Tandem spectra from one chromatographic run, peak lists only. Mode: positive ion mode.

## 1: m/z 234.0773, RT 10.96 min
112.0740|260
144.9935|940
234.0775|1000

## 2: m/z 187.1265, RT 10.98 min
83.0864|147
88.0225|975
104.9930|94
105.0490|53
142.0692|69
187.1271|1000

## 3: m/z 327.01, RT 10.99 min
98.9850|1000
174.9931|449
251.0009|176

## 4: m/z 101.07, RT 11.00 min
55.0554|133
59.0615|1000
60.0454|40
74.0611|79
74.0975|68
83.0865|225
101.0718|90

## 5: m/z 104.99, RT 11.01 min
58.0661|228
60.0820|121
70.0662|983
77.9794|90
88.0767|1000

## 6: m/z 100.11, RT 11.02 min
55.0554|362
56.9660|188
59.0615|1000
60.0455|44
71.9528|138
83.0866|774
100.1129|253

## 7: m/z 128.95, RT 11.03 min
50.0483|172
55.0553|421
62.9828|1000
83.0501|327
86.0974|234
111.0561|238

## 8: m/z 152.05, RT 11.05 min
58.0663|160
59.0741|175
101.0924|15
112.9638|17
152.0480|1000

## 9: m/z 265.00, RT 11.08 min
223.9773|393
241.9882|1000
256.0044|283

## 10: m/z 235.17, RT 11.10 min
87.0152|15
112.0741|45
144.9936|290
179.1072|29
212.8867|24
235.1701|1000

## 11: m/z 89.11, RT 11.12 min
70.0662|593
71.0695|82
72.0455|346
72.0818|1000

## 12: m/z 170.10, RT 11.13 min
72.0454|320
83.0865|66
89.0719|773
153.0662|36
170.0971|1000

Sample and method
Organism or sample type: Mesorhizobium_sp
MS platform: Q Exactive
Preparation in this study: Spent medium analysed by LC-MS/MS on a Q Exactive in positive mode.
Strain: URHA0056
Treatment: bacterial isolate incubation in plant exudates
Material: spent medium
Method: Q Exactive, positive mode, LC-MS/MS
Project: Avena isolates exudates uptake
